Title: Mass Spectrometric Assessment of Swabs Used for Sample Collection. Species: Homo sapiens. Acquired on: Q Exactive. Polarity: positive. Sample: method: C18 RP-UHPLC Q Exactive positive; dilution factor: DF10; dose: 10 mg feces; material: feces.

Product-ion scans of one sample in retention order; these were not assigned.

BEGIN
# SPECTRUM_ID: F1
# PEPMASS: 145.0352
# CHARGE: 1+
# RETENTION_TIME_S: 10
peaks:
* 56.9653,3
* 84.9598,100
* 97.0077,5
* 99.0440,7
* 102.9702,29
* 120.9808,14
* 121.9661,6
* 122.0192,56
END

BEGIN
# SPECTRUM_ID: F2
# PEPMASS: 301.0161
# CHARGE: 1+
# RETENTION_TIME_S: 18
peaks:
* 70.0654,3
* 180.9745,9
* 198.9851,100
* 199.9863,8
* 210.9848,6
* 216.9960,23
* 228.9956,14
* 236.9410,6
* 240.9956,10
* 254.9507,7
* 259.0060,3
* 301.0179,6
END

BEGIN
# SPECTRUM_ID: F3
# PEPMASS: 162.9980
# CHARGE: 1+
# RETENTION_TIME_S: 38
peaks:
* 80.9451,17
* 84.9598,32
* 98.9553,5
* 102.9702,9
* 105.0336,14
* 115.9699,3
* 116.9661,51
* 117.0546,4
* 120.9807,4
* 138.9855,4
* 139.9821,100
* 140.0299,10
* 140.9819,8
END

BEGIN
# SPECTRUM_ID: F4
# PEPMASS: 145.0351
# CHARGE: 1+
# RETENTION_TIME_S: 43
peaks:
* 56.9652,5
* 84.9598,100
* 97.0075,6
* 99.0440,8
* 102.9702,28
* 120.9808,16
* 121.9664,4
* 122.0192,81
END

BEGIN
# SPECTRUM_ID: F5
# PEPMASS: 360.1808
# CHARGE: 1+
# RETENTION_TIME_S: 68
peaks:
* 84.0808,3
* 86.0965,100
* 102.0916,5
* 163.0754,3
* 199.1803,38
* 227.1757,13
* 247.1289,6
END

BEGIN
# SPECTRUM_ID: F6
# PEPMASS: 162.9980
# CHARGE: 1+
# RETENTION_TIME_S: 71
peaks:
* 80.9452,16
* 83.0493,3
* 84.9598,38
* 98.9556,4
* 102.9703,10
* 105.0335,14
* 116.9661,48
* 117.0548,4
* 120.9805,4
* 138.9857,4
* 139.9821,100
* 140.0295,7
* 140.9818,5
* 143.9968,3
* 145.0845,4
END

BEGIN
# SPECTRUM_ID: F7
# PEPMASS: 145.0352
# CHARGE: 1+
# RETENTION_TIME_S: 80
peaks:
* 56.9652,4
* 84.9598,100
* 97.0077,6
* 99.0441,7
* 102.9703,29
* 120.9809,17
* 121.9662,4
* 122.0192,74
END

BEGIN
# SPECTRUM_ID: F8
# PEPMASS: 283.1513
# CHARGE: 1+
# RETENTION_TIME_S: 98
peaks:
* 67.0546,7
* 79.8945,6
* 81.9521,6
* 89.0599,21
* 93.0700,9
* 107.0855,10
* 123.9297,6
* 133.0860,10
* 150.9972,7
* 154.8414,6
* 193.9278,7
* 283.1510,100
END

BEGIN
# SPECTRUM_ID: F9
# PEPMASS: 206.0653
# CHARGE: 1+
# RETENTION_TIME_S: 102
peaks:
* 59.9123,17
* 83.0859,20
* 116.0529,33
* 127.1083,22
* 128.9513,31
* 141.9778,52
* 145.0228,24
* 146.9612,38
* 163.9402,100
* 168.0253,92
* 174.0426,28
* 176.0391,44
* 181.9516,48
* 187.0455,48
END

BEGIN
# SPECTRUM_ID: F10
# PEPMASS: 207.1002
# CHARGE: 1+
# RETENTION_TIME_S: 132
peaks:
* 84.9598,100
* 102.9702,28
* 105.0700,4
* 119.0858,3
* 120.9808,10
* 125.9860,10
* 143.9966,40
* 149.0600,5
* 149.0961,4
* 161.0952,3
* 174.9849,3
* 184.9694,5
* 189.0921,3
* 207.0993,5
END

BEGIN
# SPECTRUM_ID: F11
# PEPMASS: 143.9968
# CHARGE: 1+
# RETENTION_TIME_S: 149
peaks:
* 56.9652,9
* 70.0128,5
* 79.0180,40
* 84.9598,100
* 88.0232,30
* 97.0077,4
* 102.9702,29
* 120.0236,9
* 120.9808,15
* 121.9662,3
* 122.0192,34
END

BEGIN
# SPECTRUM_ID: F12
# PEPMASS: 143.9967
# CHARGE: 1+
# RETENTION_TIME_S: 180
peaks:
* 56.9652,15
* 70.0128,11
* 79.0180,100
* 84.9598,80
* 88.0231,78
* 97.0076,4
* 97.0283,4
* 102.9702,22
* 120.0235,7
* 120.9807,12
* 121.9663,4
* 122.0191,35
END

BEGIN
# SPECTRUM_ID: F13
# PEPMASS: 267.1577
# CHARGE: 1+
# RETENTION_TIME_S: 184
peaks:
* 56.9652,3
* 81.0699,13
* 85.0648,4
* 93.0698,11
* 95.0856,5
* 97.0649,11
* 99.0440,19
* 101.0595,12
* 105.0699,12
* 107.0486,4
* 107.0857,16
* 109.0649,14
* 111.0803,6
* 119.0859,6
* 121.0646,5
* 121.1012,17
* 123.0802,17
* 125.0596,11
* 131.0857,6
* 139.1119,4
* 145.1013,12
* 147.0799,3
* 147.1166,4
* 149.0958,30
* 161.0958,4
* 167.1067,31
* 171.1182,5
* 173.0969,5
* 189.1273,10
* 191.1064,23
* 197.1183,4
* 209.1171,94
* 213.1275,4
* 231.1387,16
* 249.1475,22
* 267.1566,100
END

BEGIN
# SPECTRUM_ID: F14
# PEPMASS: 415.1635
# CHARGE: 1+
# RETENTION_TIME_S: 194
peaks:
* 86.0964,4
* 227.0590,23
* 245.0695,100
* 246.0727,4
* 263.0799,66
* 264.0825,3
* 268.0857,3
* 415.1629,30
END

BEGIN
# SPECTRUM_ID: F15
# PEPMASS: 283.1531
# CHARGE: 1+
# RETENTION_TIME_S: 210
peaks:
* 55.0546,3
* 69.0703,2
* 71.0495,3
* 83.0491,2
* 93.0696,5
* 95.0491,6
* 95.0853,3
* 97.0647,4
* 99.0440,23
* 101.0596,12
* 107.0855,4
* 111.0805,4
* 113.0957,2
* 119.0860,3
* 123.0800,3
* 125.0592,3
* 135.0801,3
* 137.0958,4
* 151.9333,2
* 155.1065,4
* 165.0919,4
* 178.7918,3
* 183.1018,31
* 187.1119,4
* 205.1218,13
* 223.1331,18
* 240.1413,3
* 247.1322,13
* 265.1435,23
* 281.0407,3
* 283.1508,100
END

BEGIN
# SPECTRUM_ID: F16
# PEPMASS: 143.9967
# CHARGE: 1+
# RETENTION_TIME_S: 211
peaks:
* 56.9652,13
* 70.0128,12
* 79.0180,100
* 84.9598,49
* 88.0232,74
* 97.0076,4
* 97.0284,4
* 102.9702,14
* 120.0236,5
* 120.9809,7
* 121.9661,4
* 122.0192,27
END

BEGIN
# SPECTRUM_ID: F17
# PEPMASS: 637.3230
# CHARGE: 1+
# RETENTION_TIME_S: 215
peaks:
* 271.1438,5
* 343.1653,37
* 344.1731,100
* 345.1770,8
* 469.2564,7
* 512.2382,4
* 637.3234,12
END

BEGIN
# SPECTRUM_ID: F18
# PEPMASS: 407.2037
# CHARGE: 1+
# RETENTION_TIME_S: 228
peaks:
* 59.0496,6
* 63.8851,4
* 143.0695,7
* 144.0244,6
* 180.1019,6
* 251.1251,99
* 268.1583,6
* 293.1365,10
* 332.2509,5
* 407.2007,100
END

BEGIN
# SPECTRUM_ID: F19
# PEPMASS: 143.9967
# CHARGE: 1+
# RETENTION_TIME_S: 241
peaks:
* 56.9652,12
* 70.0128,13
* 79.0180,100
* 84.9597,28
* 88.0231,71
* 97.0284,4
* 102.9702,8
* 120.0233,3
* 120.9808,4
* 121.9661,4
* 122.0191,17
END

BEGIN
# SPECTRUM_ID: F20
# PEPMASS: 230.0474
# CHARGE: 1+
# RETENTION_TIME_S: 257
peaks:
* 72.9373,11
* 90.9476,5
* 128.9992,4
* 130.9789,61
* 146.9739,47
* 148.9895,83
* 164.9844,16
* 187.0049,22
* 189.0199,5
* 205.0158,86
* 207.0312,100
* 230.0465,4
END

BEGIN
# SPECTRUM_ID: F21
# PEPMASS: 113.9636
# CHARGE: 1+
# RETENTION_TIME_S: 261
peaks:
* 70.0655,5
* 71.0294,100
* 72.9374,41
* 80.0345,29
* 90.0197,5
* 90.9477,19
* 91.0011,3
* 96.0805,10
* 99.0062,3
* 100.0244,6
* 108.9582,5
* 113.9637,6
END

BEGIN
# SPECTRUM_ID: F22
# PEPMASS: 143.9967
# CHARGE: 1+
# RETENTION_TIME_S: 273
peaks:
* 56.9652,14
* 70.0128,12
* 79.0180,100
* 84.9598,17
* 88.0232,68
* 97.0284,4
* 102.9702,4
* 121.9661,4
* 122.0192,14
END

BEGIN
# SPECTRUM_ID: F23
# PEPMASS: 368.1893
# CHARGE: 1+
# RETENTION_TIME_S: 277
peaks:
* 52.9779,4
* 67.0547,12
* 79.0547,10
* 83.9733,5
* 86.0060,24
* 93.0703,10
* 95.0855,8
* 98.0599,7
* 104.0870,6
* 105.0486,6
* 107.0857,12
* 116.0709,40
* 117.0694,6
* 121.1012,8
* 131.0858,11
* 132.0114,100
* 161.1307,7
* 177.0549,38
* 262.1619,12
* 308.1677,69
* 322.1832,59
* 368.1866,79
END

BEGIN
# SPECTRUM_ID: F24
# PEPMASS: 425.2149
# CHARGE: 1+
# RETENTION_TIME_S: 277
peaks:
* 69.0701,8
* 72.0477,6
* 81.0700,15
* 95.0854,16
* 101.0597,9
* 107.0852,9
* 137.0596,9
* 221.8541,7
* 407.2856,9
* 425.2091,100
END

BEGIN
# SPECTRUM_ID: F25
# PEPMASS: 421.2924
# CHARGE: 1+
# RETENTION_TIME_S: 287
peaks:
* 67.9688,3
* 130.0654,6
* 145.8862,4
* 203.8986,5
* 286.0260,65
* 295.1451,5
* 318.0552,11
* 403.2843,8
* 421.2948,100
END

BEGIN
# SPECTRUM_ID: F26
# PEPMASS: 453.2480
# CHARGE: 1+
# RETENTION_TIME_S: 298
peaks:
* 160.0758,100
* 161.0795,18
* 168.1022,9
* 180.1017,8
* 293.1851,4
* 453.2439,16
END

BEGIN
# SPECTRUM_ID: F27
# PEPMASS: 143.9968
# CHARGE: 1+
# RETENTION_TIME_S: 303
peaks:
* 56.9653,13
* 70.0129,11
* 79.0181,100
* 84.9598,14
* 88.0232,69
* 97.0285,3
* 102.9703,3
* 121.9662,5
* 122.0192,10
END

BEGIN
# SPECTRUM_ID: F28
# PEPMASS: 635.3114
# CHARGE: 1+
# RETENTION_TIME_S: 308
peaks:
* 180.1023,9
* 224.0596,19
* 242.0705,11
* 331.1359,9
* 349.1436,100
* 349.1848,4
* 350.1475,10
* 367.1539,44
* 385.1443,9
* 456.2183,13
* 510.2280,19
END

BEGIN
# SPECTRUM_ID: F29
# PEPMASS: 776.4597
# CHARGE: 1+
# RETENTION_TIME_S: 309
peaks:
* 126.0913,4
* 180.1020,100
* 181.1053,5
* 303.1701,6
* 305.1853,4
* 359.1968,31
* 360.1995,4
* 484.2807,30
* 485.2831,3
END

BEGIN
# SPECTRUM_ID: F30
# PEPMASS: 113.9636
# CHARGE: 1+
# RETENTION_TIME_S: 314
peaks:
* 60.9581,3
* 71.0294,100
* 72.9374,16
* 80.0346,28
* 90.9477,8
* 91.0009,6
* 96.0809,4
* 100.0241,5
END

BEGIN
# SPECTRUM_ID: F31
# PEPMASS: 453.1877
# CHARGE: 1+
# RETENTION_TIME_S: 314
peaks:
* 53.9414,3
* 135.0802,6
* 180.1343,5
* 274.9943,5
* 297.1475,5
* 413.2667,100
* 417.2367,5
* 435.2480,6
* 453.1880,46
END

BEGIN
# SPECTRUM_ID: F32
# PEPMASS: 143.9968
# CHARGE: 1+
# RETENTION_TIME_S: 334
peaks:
* 56.9652,13
* 70.0128,13
* 79.0180,100
* 84.9598,8
* 88.0232,67
* 97.0284,3
* 121.9661,6
* 122.0192,6
END

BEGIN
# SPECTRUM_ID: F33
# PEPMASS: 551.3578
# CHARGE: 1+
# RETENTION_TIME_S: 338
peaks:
* 124.0758,4
* 136.1121,71
* 180.1019,100
* 259.1803,52
END

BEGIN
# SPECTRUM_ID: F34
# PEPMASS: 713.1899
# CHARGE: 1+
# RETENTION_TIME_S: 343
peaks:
* 105.0334,6
* 149.0597,28
* 179.0013,4
* 197.0120,32
* 215.0226,14
* 267.0536,16
* 285.0642,5
* 371.0801,16
* 399.0750,100
* 400.0779,9
* 417.0857,10
END

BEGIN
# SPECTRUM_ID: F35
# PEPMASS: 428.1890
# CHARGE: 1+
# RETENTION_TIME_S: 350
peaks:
* 56.9654,4
* 136.9224,5
* 149.0963,4
* 154.9322,11
* 172.9429,46
* 190.9532,51
* 305.1097,4
* 323.1199,20
* 341.1308,100
* 342.1333,6
* 359.1404,10
* 364.1478,4
END

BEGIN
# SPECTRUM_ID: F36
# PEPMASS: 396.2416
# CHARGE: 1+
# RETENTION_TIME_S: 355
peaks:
* 149.0597,7
* 155.0705,7
* 213.1485,7
* 337.2050,18
* 355.2159,100
* 356.2202,9
* 373.2267,92
* 374.2289,11
END

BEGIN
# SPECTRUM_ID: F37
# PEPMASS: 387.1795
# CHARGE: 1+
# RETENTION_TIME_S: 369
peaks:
* 60.8954,4
* 66.0264,4
* 67.0547,6
* 81.0702,5
* 90.9480,4
* 95.0857,4
* 130.9788,4
* 131.9619,4
* 132.9583,72
* 142.9788,4
* 150.9686,36
* 160.9532,8
* 165.0357,6
* 165.0909,7
* 179.0520,6
* 203.1093,4
* 219.0829,5
* 305.1555,15
* 312.3724,5
* 323.1663,60
* 339.1626,18
* 341.1778,100
* 342.1808,16
* 345.1811,17
* 387.1770,21
END

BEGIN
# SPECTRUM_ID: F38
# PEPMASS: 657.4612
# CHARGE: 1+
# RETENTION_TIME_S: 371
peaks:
* 98.9752,4
* 116.9861,5
* 267.1631,55
* 268.1651,3
* 269.1787,9
* 285.1732,10
* 325.2046,17
* 343.2155,10
* 371.2106,100
* 372.2151,9
END

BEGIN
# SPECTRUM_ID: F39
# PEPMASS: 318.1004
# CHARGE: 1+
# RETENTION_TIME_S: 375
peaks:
* 56.9652,6
* 105.0333,4
* 155.0705,12
* 179.0016,7
* 197.0122,100
* 198.0156,4
* 215.0228,43
* 220.0282,5
* 237.0436,5
* 295.0845,6
END

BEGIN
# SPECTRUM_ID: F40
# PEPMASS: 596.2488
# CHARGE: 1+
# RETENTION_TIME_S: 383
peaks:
* 105.0336,9
* 128.0635,6
* 149.0600,100
* 165.1490,6
* 180.1020,12
* 181.1039,7
* 193.0859,25
* 302.1584,23
* 303.1611,13
* 517.7586,7
* 579.3364,6
END
